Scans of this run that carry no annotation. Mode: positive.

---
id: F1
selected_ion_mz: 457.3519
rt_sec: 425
productMz: [457.348, 455.198, 353.356, 352.368, 352.331, 314.090, 299.180, 286.712, 263.199, 259.170, 229.134, 228.158, 221.191, 189.118, 180.188, 177.101, 161.099, 107.086]
rel_int: [100.00, 6.95, 10.55, 7.50, 6.95, 6.67, 8.61, 7.22, 7.78, 9.17, 6.67, 6.95, 6.95, 8.06, 7.50, 6.95, 8.33, 8.33]

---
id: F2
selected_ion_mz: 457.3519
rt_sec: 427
productMz: [457.348, 455.425, 455.329, 447.790, 446.834, 437.346, 433.763, 352.357, 338.072, 333.274, 329.215, 221.135, 195.985, 181.005, 169.027, 138.138, 132.073, 95.086]
rel_int: [100.00, 10.41, 10.98, 7.23, 9.83, 8.96, 8.96, 12.43, 7.23, 7.51, 7.23, 10.98, 6.93, 8.96, 7.23, 7.51, 8.38, 8.09]

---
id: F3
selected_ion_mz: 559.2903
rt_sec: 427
productMz: [559.285, 481.394, 480.402, 479.392, 479.326, 455.332, 439.340, 239.085, 223.142, 221.152, 201.145, 177.111, 133.103, 133.087, 117.090, 107.082, 89.059, 86.104]
rel_int: [100.00, 5.95, 16.72, 39.40, 9.67, 8.73, 11.34, 5.39, 5.39, 5.95, 5.39, 8.55, 6.13, 11.90, 6.13, 5.39, 5.58, 7.06]

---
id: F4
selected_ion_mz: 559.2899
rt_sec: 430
productMz: [559.287, 480.396, 479.394, 479.341, 477.375, 440.340, 439.337, 429.218, 347.316, 285.282, 177.111, 175.117, 135.094, 133.083, 129.115, 117.094, 95.084, 89.057]
rel_int: [100.00, 9.70, 35.72, 12.27, 6.23, 8.79, 15.75, 6.41, 6.04, 6.23, 6.96, 6.04, 6.59, 14.28, 6.59, 6.04, 5.68, 6.59]

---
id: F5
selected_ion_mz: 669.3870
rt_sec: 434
productMz: [655.492, 591.434, 590.433, 589.430, 589.354, 177.112, 133.085, 117.090, 89.058]
rel_int: [10.08, 8.22, 29.15, 100.00, 4.83, 8.08, 9.74, 7.53, 6.22]

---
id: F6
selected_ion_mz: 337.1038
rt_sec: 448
productMz: [337.106, 335.183, 318.283, 316.116, 301.220, 301.147, 299.191, 290.213, 275.194, 268.290, 258.014, 255.159, 255.067, 226.085, 203.131, 203.017, 190.999, 187.092]
rel_int: [100.00, 9.05, 11.70, 7.98, 9.58, 6.38, 9.05, 4.79, 14.37, 9.05, 7.98, 17.02, 9.58, 10.11, 12.77, 11.70, 14.89, 11.70]

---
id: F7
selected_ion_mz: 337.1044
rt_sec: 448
productMz: [337.102, 335.303, 335.252, 335.175, 315.037, 295.160, 292.079, 235.212, 227.263, 209.034, 203.088, 139.148, 113.133]
rel_int: [100.00, 6.23, 7.71, 5.34, 5.64, 8.31, 9.50, 5.94, 11.27, 2.97, 5.04, 5.94, 7.12]

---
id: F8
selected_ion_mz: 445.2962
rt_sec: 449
productMz: [445.295, 437.235, 434.317, 357.212, 354.162, 347.278, 338.256, 330.192, 329.199, 283.173, 191.104, 166.091, 158.905, 139.111, 134.091, 133.094, 125.132, 86.104]
rel_int: [100.00, 27.71, 35.82, 27.03, 22.30, 19.59, 22.30, 20.28, 27.71, 31.76, 20.95, 22.30, 21.62, 20.28, 25.68, 20.28, 22.97, 25.68]

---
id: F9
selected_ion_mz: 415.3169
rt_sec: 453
productMz: [407.297, 367.276, 350.283, 309.228, 291.218, 233.174, 217.174, 176.139, 175.133, 173.154, 135.106, 135.093, 118.095, 117.091, 115.112, 115.078, 108.088, 101.097]
rel_int: [10.89, 9.19, 7.69, 13.67, 24.35, 40.60, 7.26, 11.11, 76.27, 45.51, 15.60, 7.05, 11.11, 100.00, 55.32, 12.18, 7.05, 13.67]

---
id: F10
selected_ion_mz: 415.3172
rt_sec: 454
productMz: [343.300, 291.216, 251.183, 234.179, 234.134, 233.172, 194.089, 176.137, 175.133, 173.153, 135.099, 118.095, 117.091, 115.113, 115.076, 108.089, 101.093, 93.077]
rel_int: [6.35, 6.19, 5.52, 11.87, 5.52, 19.23, 5.18, 5.69, 64.89, 16.55, 5.18, 17.22, 100.00, 66.06, 14.05, 7.19, 5.35, 5.18]

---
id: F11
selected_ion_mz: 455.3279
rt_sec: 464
productMz: [349.260, 291.214, 233.173, 231.197, 214.154, 185.134, 176.136, 175.133, 174.156, 173.154, 118.095, 117.091, 116.115, 115.112, 115.074, 101.096, 99.081, 81.030]
rel_int: [7.87, 13.70, 28.61, 18.75, 6.07, 7.03, 8.89, 43.58, 9.38, 75.54, 8.41, 100.00, 9.38, 68.80, 7.69, 11.36, 6.73, 12.74]

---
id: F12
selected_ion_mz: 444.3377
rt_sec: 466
productMz: [425.308, 367.264, 349.259, 291.215, 251.192, 233.176, 231.200, 176.132, 175.133, 173.155, 173.117, 117.091, 115.111, 115.076, 101.097, 99.080]
rel_int: [4.11, 5.66, 4.85, 17.44, 4.51, 31.25, 4.04, 7.14, 52.64, 40.14, 4.58, 100.00, 35.89, 12.79, 7.34, 4.58]

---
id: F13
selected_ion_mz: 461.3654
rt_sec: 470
productMz: [447.299, 443.379, 347.141, 331.214, 289.253, 255.169, 249.206, 247.046, 233.079, 231.197, 223.172, 193.144, 173.156, 159.142, 117.091, 115.112, 101.097, 81.033]
rel_int: [19.27, 19.89, 21.69, 21.69, 26.51, 21.69, 22.29, 21.69, 22.29, 40.97, 19.89, 22.29, 100.00, 38.55, 41.58, 77.73, 21.08, 19.27]

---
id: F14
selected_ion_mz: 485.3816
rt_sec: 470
productMz: [485.379, 483.382, 480.277, 476.309, 475.280, 474.789, 472.791, 472.293, 468.320, 425.874, 383.051, 197.116, 193.141, 191.178, 173.138, 117.098, 111.048, 97.085]
rel_int: [100.00, 26.17, 12.62, 11.68, 12.62, 15.42, 11.21, 10.28, 10.28, 15.89, 10.28, 13.09, 14.95, 12.62, 12.15, 13.09, 13.09, 14.49]

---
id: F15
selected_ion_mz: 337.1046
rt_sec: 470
productMz: [337.103, 335.190, 335.161, 329.375, 296.280, 254.876, 196.948, 176.077, 101.059]
rel_int: [100.00, 13.56, 9.05, 3.02, 13.06, 12.06, 18.09, 7.54, 14.58]

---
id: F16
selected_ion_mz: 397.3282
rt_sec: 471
productMz: [397.328, 395.324, 352.396, 339.253, 332.806, 325.404, 296.294, 284.300, 280.058, 241.144, 235.075, 219.009, 199.146, 171.014, 127.114, 97.100]
rel_int: [100.00, 18.68, 14.28, 13.73, 10.44, 7.69, 20.87, 7.14, 10.44, 16.48, 13.73, 17.58, 12.63, 13.73, 15.93, 18.13]

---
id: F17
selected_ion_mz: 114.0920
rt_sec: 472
productMz: [114.093, 96.083]
rel_int: [100.00, 26.44]

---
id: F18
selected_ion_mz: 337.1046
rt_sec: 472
productMz: [337.104, 335.180, 296.298, 274.841, 261.137, 245.225, 214.115, 177.168, 109.061]
rel_int: [100.00, 16.30, 13.49, 9.55, 15.73, 8.99, 19.67, 19.10, 12.93]

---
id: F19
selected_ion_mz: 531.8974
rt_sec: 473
productMz: [529.410, 528.359, 429.281, 349.258, 291.213, 233.173, 231.150, 215.163, 177.131, 175.132, 158.125, 157.124, 117.091, 115.073, 101.100, 99.081, 97.065, 85.100]
rel_int: [49.73, 19.37, 28.78, 22.51, 24.61, 47.12, 17.80, 50.24, 19.90, 76.95, 21.46, 89.55, 100.00, 26.17, 19.37, 48.17, 27.22, 18.32]

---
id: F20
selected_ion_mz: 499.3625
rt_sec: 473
productMz: [499.359, 497.317, 497.277, 496.838, 496.349, 495.830, 482.384, 481.352, 453.999, 442.732, 420.202, 399.282, 382.292, 382.218, 356.280, 303.218, 195.067, 87.043]
rel_int: [100.00, 7.50, 11.63, 9.05, 17.05, 8.01, 8.78, 6.98, 7.23, 6.72, 6.46, 6.46, 6.98, 6.46, 6.98, 9.30, 10.33, 9.05]

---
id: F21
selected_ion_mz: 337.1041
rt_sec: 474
productMz: [337.107, 335.202, 326.199, 319.344, 319.191, 241.194, 225.126, 206.008, 200.210, 191.137, 151.133, 137.131, 98.106, 87.042]
rel_int: [100.00, 5.08, 6.87, 5.37, 7.76, 5.67, 5.37, 4.48, 8.06, 6.57, 8.95, 8.95, 5.67, 4.78]

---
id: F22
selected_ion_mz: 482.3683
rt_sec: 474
productMz: [482.367, 349.263, 309.225, 289.243, 233.175, 231.196, 214.155, 189.146, 185.136, 175.133, 173.154, 134.121, 118.094, 117.092, 115.112, 115.074, 101.097, 81.031]
rel_int: [29.74, 45.61, 19.59, 34.79, 57.42, 37.50, 19.59, 18.58, 21.96, 89.21, 92.92, 19.59, 21.29, 95.26, 100.00, 31.08, 19.93, 59.81]

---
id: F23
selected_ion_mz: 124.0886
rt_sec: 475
productMz: [124.087, 104.964, 96.909, 93.957, 84.043]
rel_int: [100.00, 16.94, 7.63, 24.57, 25.42]

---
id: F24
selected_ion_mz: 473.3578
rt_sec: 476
productMz: [349.259, 309.227, 291.218, 251.190, 234.180, 233.174, 233.140, 176.136, 175.134, 174.157, 173.155, 135.104, 118.096, 117.092, 115.112, 115.075, 101.098, 99.081]
rel_int: [7.71, 5.43, 7.78, 4.63, 5.70, 25.49, 4.29, 9.52, 34.67, 7.24, 29.52, 6.77, 7.04, 100.00, 29.10, 13.34, 10.06, 7.51]

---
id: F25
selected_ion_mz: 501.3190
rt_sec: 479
productMz: [501.314, 499.816, 499.752, 423.190, 367.137, 366.150, 350.133, 291.216, 249.060, 247.044, 233.175, 207.014, 191.021, 175.132, 174.158, 173.153, 160.975, 115.112]
rel_int: [100.00, 29.88, 12.46, 16.37, 12.82, 14.59, 17.43, 14.23, 24.19, 30.25, 13.17, 22.06, 13.17, 14.23, 19.93, 28.47, 17.80, 61.57]

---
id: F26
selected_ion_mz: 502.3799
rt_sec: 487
productMz: [465.376, 349.264, 292.222, 291.219, 233.177, 233.151, 231.196, 176.139, 175.134, 174.158, 173.155, 118.096, 117.092, 116.117, 115.112, 115.076, 101.097, 99.080]
rel_int: [5.72, 9.95, 6.85, 17.65, 31.27, 7.34, 5.79, 6.92, 52.25, 6.71, 40.67, 9.11, 100.00, 8.54, 49.78, 5.86, 6.64, 7.77]

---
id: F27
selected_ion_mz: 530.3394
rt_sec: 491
productMz: [530.341, 425.194, 307.110, 305.093, 249.067, 247.049, 233.177, 233.052, 231.195, 193.019, 191.025, 189.006, 173.220, 173.155, 117.091, 115.113, 99.083, 97.107]
rel_int: [100.00, 18.64, 16.49, 20.43, 19.71, 31.54, 17.57, 17.20, 21.14, 27.95, 18.64, 18.64, 15.77, 34.06, 27.25, 38.72, 22.22, 15.77]

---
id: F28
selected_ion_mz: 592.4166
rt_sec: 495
productMz: [543.353, 527.354, 524.375, 487.324, 411.280, 371.237, 295.188, 291.220, 233.175, 215.165, 206.142, 175.135, 157.123, 117.091, 115.075, 101.095, 99.082, 82.036]
rel_int: [11.51, 15.04, 17.11, 16.52, 28.61, 13.27, 11.21, 23.01, 20.06, 21.83, 16.81, 45.43, 100.00, 41.31, 17.11, 52.49, 52.20, 10.91]

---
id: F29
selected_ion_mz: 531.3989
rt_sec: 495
productMz: [387.225, 309.110, 279.150, 233.175, 227.132, 176.143, 175.132, 174.139, 174.072, 173.155, 159.144, 137.110, 135.098, 117.090, 115.112, 115.076, 113.135, 99.081]
rel_int: [13.84, 12.30, 16.92, 42.70, 13.07, 13.84, 60.01, 12.70, 12.70, 28.86, 12.30, 12.30, 12.30, 100.00, 39.62, 31.54, 13.46, 11.54]

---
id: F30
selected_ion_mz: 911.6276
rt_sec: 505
productMz: [911.637, 909.660, 856.660, 747.531, 735.703, 675.382, 632.926, 602.960, 587.433, 587.317, 552.370, 544.377, 392.246, 334.251, 305.985, 269.195, 173.133, 117.092]
rel_int: [88.24, 100.00, 41.18, 47.06, 43.14, 49.02, 41.18, 47.06, 47.06, 43.14, 45.10, 58.82, 41.18, 41.18, 54.90, 54.90, 47.06, 41.18]

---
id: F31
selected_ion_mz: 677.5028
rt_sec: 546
productMz: [675.940, 675.438, 349.254, 291.215, 289.234, 249.067, 233.174, 232.195, 231.195, 176.138, 175.132, 174.164, 173.152, 118.096, 117.091, 115.111, 115.076, 101.094]
rel_int: [32.37, 30.35, 15.89, 13.87, 16.19, 14.73, 76.86, 14.45, 19.95, 15.32, 90.77, 29.76, 93.07, 20.23, 80.37, 100.00, 16.76, 12.72]

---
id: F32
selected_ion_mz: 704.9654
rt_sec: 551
productMz: [704.962, 537.268, 481.226, 365.141, 305.083, 292.234, 291.213, 270.099, 262.072, 233.170, 232.212, 231.192, 176.143, 175.135, 173.153, 133.086, 117.091, 115.112]
rel_int: [92.75, 23.92, 30.44, 34.80, 23.19, 23.19, 43.48, 23.92, 23.19, 46.37, 22.47, 28.26, 23.19, 28.99, 100.00, 22.47, 42.77, 79.75]

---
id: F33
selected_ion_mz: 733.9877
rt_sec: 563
productMz: [733.989, 730.025, 659.345, 466.346, 365.143, 349.261, 305.095, 249.059, 232.206, 209.032, 175.133, 173.154, 132.960, 117.090, 116.117, 115.110, 115.068, 101.095]
rel_int: [56.74, 32.84, 23.13, 21.64, 23.88, 24.62, 34.33, 20.90, 22.39, 22.39, 33.59, 100.00, 22.39, 39.55, 29.10, 37.30, 25.37, 20.15]

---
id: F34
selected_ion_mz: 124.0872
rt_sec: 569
productMz: [124.088]
rel_int: [100.00]

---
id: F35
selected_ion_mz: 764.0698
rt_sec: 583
productMz: [350.251, 349.259, 309.226, 291.211, 289.238, 234.179, 233.173, 231.195, 189.147, 175.131, 174.157, 173.152, 118.096, 117.091, 115.111, 115.074, 101.094, 99.083]
rel_int: [10.76, 17.81, 8.16, 12.06, 18.37, 12.61, 43.41, 33.40, 12.61, 79.20, 15.03, 83.30, 9.09, 100.00, 98.54, 9.28, 16.52, 11.51]

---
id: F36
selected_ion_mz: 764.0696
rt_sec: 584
productMz: [523.378, 483.338, 407.297, 349.258, 291.216, 289.236, 233.175, 231.195, 176.134, 175.132, 174.158, 173.153, 135.099, 118.094, 117.090, 116.116, 115.112, 115.076]
rel_int: [7.09, 8.12, 7.99, 7.99, 23.71, 8.25, 30.27, 22.42, 7.48, 60.45, 16.11, 100.00, 7.09, 7.99, 68.41, 12.12, 64.70, 23.45]

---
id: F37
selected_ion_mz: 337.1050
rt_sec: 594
productMz: [337.104, 333.953, 296.323, 225.082]
rel_int: [100.00, 10.24, 7.32, 12.19]

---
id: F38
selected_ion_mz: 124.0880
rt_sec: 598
productMz: [124.086, 107.061]
rel_int: [100.00, 4.96]

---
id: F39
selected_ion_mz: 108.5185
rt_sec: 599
productMz: [107.013, 106.012, 103.001, 100.121, 100.014, 98.072, 98.013, 97.953, 97.011, 91.009, 90.949, 89.006, 88.023, 87.003, 74.936]
rel_int: [59.67, 46.78, 46.78, 33.86, 88.72, 33.86, 54.83, 41.94, 100.00, 33.86, 58.06, 40.33, 64.50, 54.83, 33.86]

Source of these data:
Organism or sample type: Homo sapiens
Mass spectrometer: maXis
Sample: clinical group: healthy; material: skin swab, armpit; time: Week 11; method: reverse phase C18, positive ESI, Maxis Impact II
Data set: Lululemon clothes study
